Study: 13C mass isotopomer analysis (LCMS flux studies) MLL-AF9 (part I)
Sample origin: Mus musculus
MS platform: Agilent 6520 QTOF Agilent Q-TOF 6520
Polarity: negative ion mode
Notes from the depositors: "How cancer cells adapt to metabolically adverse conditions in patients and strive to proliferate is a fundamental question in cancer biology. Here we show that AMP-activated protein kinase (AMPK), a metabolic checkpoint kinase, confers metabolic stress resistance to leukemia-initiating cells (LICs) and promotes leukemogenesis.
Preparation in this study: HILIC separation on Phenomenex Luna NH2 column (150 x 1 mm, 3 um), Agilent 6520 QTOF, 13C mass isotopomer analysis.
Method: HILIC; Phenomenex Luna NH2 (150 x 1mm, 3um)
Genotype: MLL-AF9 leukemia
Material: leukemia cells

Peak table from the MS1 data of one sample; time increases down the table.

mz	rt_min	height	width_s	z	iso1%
501.268	21.54	1.3e3	7	-	-
233.926	21.56	1.7e3	7	-	-
439.877	21.57	1.5e3	10	-	-
325.033	21.57	1.3e3	14	-	-
248.972	21.59	2.9e3	45	-	-
672.221	21.59	1.8e3	243	-	-
338.898	21.59	1.6e3	9	-	-
275.933	21.62	1.9e3	78	-	-
274.052	21.64	1.9e3	50	-	-
286.911	21.64	1.7e3	56	-	-
489.273	21.64	1.3e3	44	-	-
234.921	21.66	1.5e3	5	-	-
195.032	21.67	1.2e3	84	-	-
389.121	21.67	1.2e3	50	-	-
283.262	21.72	1.4e3	30	-	-
435.891	21.74	1.2e3	48	-	-
484.879	21.77	1.5e3	178	-	-
345.089	21.79	2.4e3	58	-	-
283.265	21.81	1.6e3	10	1	19
325.028	21.81	1.5e3	32	-	-
501.263	21.87	1.4e3	64	-	-
331.101	21.87	1.2e3	16	-	-
261.058	21.91	1.2e3	34	-	-
439.873	21.96	1.8e3	28	-	-
635.249	21.97	1.9e3	160	-	-
275.935	21.99	2.1e3	38	-	-
234.923	22.02	2.0e3	21	-	-
981.020	22.04	3.6e3	454	-	-
333.914	22.09	1.4e3	126	-	-
331.096	22.09	1.3e3	15	-	-
198.953	22.11	2.8e3	114	-	-
338.893	22.14	1.4e3	12	-	-
155.946	22.16	1.4e3	69	-	-
274.054	22.17	1.4e3	23	-	-
278.931	22.17	1.3e3	31	-	-
234.923	22.19	2.1e3	23	-	-
214.913	22.22	2.5e3	129	-	-
248.972	22.24	2.3e3	111	-	-
318.885	22.24	1.7e3	14	-	-
329.921	22.32	4.0e3	328	-	-
283.261	22.32	1.5e3	12	-	-
174.954	22.36	2.9e3	46	-	-
292.893	22.36	1.3e3	7	-	-
379.908	22.41	3.2e3	252	-	-
146.866	22.42	2.1e3	322	-	-
274.051	22.42	1.3e3	81	-	-
197.809	22.44	1.4e3	20	-	-
672.221	22.46	1.6e3	178	-	-
442.869	22.47	1.2e3	65	-	-
362.894	22.49	1.6e3	258	-	-
381.905	22.52	1.9e3	133	-	-
261.920	22.54	1.2e3	94	-	-
331.918	22.57	4.5e3	417	-	-
441.874	22.57	1.4e3	18	-	-
315.905	22.61	1.3e3	103	-	-
345.088	22.62	1.5e3	14	-	-
277.931	22.64	1.6e3	113	-	-
119.035	22.72	3.4e3	119	-	-
380.905	22.76	5.6e3	296	-	-
249.038	22.77	1.6e3	33	-	-
277.934	22.77	1.6e3	9	-	-
329.093	22.79	1.3e3	35	-	-
318.887	22.84	1.9e3	189	-	-
233.924	22.86	2.1e3	85	-	-
503.276	22.87	1.5e3	35	-	-
261.056	22.87	1.2e3	70	-	-
198.954	22.92	2.7e3	238	-	-
345.090	22.96	1.5e3	51	-	-
275.936	22.99	2.0e3	9	-	-
382.902	23.02	1.3e3	143	-	-
396.864	23.07	2.1e3	95	-	-
670.223	23.07	1.9e3	17	1	39
441.871	23.07	1.8e3	267	-	-
365.027	23.07	1.3e3	6	-	-
278.929	23.09	1.4e3	41	-	-
313.908	23.11	3.4e3	343	-	-
283.264	23.14	1.6e3	83	-	-
307.078	23.14	1.6e3	58	-	-
434.892	23.17	2.1e3	229	-	-
263.004	23.24	1.7e3	123	-	-
997.014	23.26	1.4e3	75	-	-
503.274	23.31	1.4e3	84	-	-
233.925	23.44	2.6e3	50	-	-
275.934	23.46	1.9e3	235	-	-
196.903	23.52	2.0e3	210	-	-
283.263	23.56	1.7e3	107	-	-
440.871	23.57	4.9e3	302	-	-
277.931	23.59	1.6e3	59	-	-
311.911	23.61	3.6e3	328	-	-
396.865	23.61	1.9e3	11	-	-
214.913	23.62	2.8e3	252	-	-
195.810	23.62	1.3e3	52	-	-
333.915	23.64	1.3e3	70	-	-
439.875	23.66	2.3e3	252	-	-
292.891	23.66	1.9e3	80	-	-
174.954	23.67	3.6e3	77	-	-
263.005	23.72	1.3e3	25	-	-
805.986	23.74	2.4e3	293	-	-
233.922	23.74	2.4e3	9	-	-
274.882	23.76	1.2e3	17	-	-
